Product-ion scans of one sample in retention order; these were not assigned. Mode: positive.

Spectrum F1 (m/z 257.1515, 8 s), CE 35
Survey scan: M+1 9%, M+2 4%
212.094 (100)

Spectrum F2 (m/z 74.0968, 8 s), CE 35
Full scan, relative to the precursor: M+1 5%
74.061 (3), 74.097 (100), 74.115 (2)

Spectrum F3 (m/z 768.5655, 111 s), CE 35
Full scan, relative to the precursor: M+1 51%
57.070 (5), 184.073 (2), 263.045 (15), 319.108 (59), 375.170 (100), 431.233 (3)

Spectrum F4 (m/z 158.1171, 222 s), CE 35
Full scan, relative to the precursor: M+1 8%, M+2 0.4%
95.086 (1), 158.117 (100)

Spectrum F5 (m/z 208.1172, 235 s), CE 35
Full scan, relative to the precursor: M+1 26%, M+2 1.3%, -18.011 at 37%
58.066 (13), 59.050 (6), 60.045 (6), 61.029 (6), 69.034 (5), 70.066 (4), 73.029 (7), 81.034 (5), 85.029 (53), 86.061 (2), 87.044 (3), 88.076 (59), 91.039 (8), 97.029 (17), 99.045 (3), 100.076 (4), 103.039 (12), 109.029 (4), 112.076 (5), 120.081 (17), 121.084 (31), 124.076 (7), 126.092 (8), 127.038 (14), 142.086 (3), 143.058 (6), 144.066 (8), 145.049 (9), 146.117 (14), 150.112 (5), 150.838 (2), 154.086 (7), 167.090 (6), 172.096 (56), 190.107 (100), 208.117 (14)

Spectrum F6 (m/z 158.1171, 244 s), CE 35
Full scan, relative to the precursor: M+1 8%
95.086 (1), 158.117 (100)

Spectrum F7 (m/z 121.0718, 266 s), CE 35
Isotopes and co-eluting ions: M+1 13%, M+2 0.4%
61.040 (100)

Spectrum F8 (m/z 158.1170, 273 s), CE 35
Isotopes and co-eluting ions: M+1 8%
95.086 (1), 158.117 (100)

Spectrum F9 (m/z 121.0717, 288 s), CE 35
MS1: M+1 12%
61.040 (100)

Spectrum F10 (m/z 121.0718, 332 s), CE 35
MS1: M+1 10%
51.397 (73), 55.996 (87), 56.812 (89), 57.318 (82), 68.362 (96), 70.105 (77), 89.768 (100), 91.634 (89)

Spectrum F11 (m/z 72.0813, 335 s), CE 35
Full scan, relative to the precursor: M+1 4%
53.039 (2), 55.055 (5), 56.050 (5), 57.058 (28), 72.081 (100)

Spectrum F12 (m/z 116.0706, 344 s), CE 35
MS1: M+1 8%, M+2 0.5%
70.066 (100), 116.071 (46)

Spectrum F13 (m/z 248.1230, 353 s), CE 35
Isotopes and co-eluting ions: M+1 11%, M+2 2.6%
70.066 (16), 116.071 (100)

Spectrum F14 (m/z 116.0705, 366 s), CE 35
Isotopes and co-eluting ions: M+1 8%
70.066 (100), 116.071 (45)

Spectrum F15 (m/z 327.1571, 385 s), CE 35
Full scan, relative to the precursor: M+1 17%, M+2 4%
98.984 (3), 212.094 (100)

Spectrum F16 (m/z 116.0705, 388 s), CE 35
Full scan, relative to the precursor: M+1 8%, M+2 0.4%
70.066 (100), 116.071 (48)

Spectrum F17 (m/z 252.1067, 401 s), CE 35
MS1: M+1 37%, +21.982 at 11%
69.034 (6), 74.060 (5), 85.029 (40), 86.060 (100), 87.044 (4), 90.055 (100), 97.029 (37), 102.055 (29), 103.040 (10), 104.070 (7), 104.108 (17), 116.017 (11), 122.060 (9), 127.039 (12), 132.065 (81), 140.071 (5), 143.058 (30), 145.051 (5), 152.071 (13), 156.066 (7), 161.068 (8), 162.022 (16), 168.066 (12), 170.081 (37), 173.081 (13), 188.091 (49), 216.086 (78), 217.108 (8), 234.044 (5), 234.098 (16)

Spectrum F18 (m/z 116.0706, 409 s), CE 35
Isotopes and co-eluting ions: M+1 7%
70.066 (100), 116.071 (44)

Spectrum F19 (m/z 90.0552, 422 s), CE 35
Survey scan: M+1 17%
51.867 (3), 53.832 (3), 72.082 (14), 72.298 (3), 90.055 (100)

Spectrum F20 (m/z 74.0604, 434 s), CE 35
50.280 (85), 50.830 (95), 55.476 (100)

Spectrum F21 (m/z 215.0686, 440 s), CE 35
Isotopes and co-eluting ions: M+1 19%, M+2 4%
90.033 (2), 90.055 (100), 126.022 (22)

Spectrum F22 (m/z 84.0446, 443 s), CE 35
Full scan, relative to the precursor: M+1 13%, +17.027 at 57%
56.050 (15), 84.045 (100)

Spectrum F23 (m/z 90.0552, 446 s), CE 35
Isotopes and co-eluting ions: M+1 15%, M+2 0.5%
68.403 (6), 90.055 (100)

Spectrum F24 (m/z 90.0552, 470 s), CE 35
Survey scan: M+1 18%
55.363 (10), 72.081 (38), 75.804 (10), 79.708 (9), 81.432 (11), 90.055 (100)

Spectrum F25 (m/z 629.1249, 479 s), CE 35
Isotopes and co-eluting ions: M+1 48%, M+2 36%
141.102 (3), 160.060 (3), 229.066 (3), 255.045 (4), 271.076 (6), 273.056 (2), 287.072 (3), 289.087 (8), 297.055 (2), 315.066 (100), 391.068 (2), 412.104 (5), 424.104 (4), 442.114 (3), 456.093 (8), 470.109 (4), 474.104 (3), 486.104 (3), 496.085 (2), 514.099 (19), 527.132 (3), 539.132 (3), 571.118 (2), 629.125 (24)

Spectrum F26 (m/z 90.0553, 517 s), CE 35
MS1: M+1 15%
69.976 (30), 72.081 (100), 90.055 (63)

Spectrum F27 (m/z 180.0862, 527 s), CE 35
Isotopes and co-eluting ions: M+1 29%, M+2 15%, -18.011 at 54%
85.029 (65), 89.060 (29), 97.029 (24), 174.986 (24), 180.088 (100)

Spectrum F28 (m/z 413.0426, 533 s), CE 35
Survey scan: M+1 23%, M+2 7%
183.098 (2), 185.077 (3), 201.109 (3), 227.086 (5), 229.066 (9), 243.083 (2), 245.097 (4), 253.068 (2), 255.045 (12), 261.093 (4), 271.077 (13), 273.056 (4), 287.072 (5), 289.087 (19), 297.056 (5), 315.066 (100)

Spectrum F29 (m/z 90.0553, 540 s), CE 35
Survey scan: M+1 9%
54.434 (13), 70.314 (17), 70.977 (17), 72.081 (100), 75.376 (18)

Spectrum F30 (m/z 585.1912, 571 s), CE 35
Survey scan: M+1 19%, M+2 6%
114.055 (2), 132.065 (26), 160.060 (100), 247.092 (4), 293.097 (10)

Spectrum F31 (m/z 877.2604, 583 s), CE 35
132.065 (12), 160.060 (100), 247.092 (5), 293.097 (34)

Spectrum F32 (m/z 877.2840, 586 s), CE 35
132.065 (15), 160.060 (100), 247.093 (5), 293.097 (35)

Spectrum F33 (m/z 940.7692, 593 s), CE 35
69.101 (33), 70.066 (31), 84.081 (52), 86.097 (77), 110.072 (53), 120.081 (72), 138.055 (100), 159.091 (43), 405.259 (38), 659.265 (42), 871.749 (41)

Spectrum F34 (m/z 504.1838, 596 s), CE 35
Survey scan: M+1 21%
212.095 (100)

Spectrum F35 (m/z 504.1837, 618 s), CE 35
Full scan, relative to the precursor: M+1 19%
212.094 (100)

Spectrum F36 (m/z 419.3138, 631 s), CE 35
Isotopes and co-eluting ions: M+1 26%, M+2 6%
57.071 (15), 71.086 (56), 85.102 (32), 149.023 (100)

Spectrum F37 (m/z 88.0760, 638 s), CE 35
52.763 (24), 56.078 (24), 59.030 (30), 60.440 (21), 69.693 (24), 72.082 (100)

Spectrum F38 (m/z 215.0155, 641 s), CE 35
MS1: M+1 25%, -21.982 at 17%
71.105 (6), 88.923 (7), 143.166 (7), 215.016 (100)

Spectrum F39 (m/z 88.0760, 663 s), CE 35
72.082 (100)

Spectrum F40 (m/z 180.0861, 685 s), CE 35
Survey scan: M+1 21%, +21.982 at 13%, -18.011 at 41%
52.909 (82), 117.089 (100), 122.046 (88), 147.031 (94)

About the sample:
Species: Mus musculus
Instrument: Thermo Q Exactive Orbitrap
Run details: treatment: 13C-glucose infusion of dam for 3 hours; genotype: Akita diabetic dam; health: diabetic pregnancy (hyperglycemic); material: maternal serum; time: embryonic day 15
Study: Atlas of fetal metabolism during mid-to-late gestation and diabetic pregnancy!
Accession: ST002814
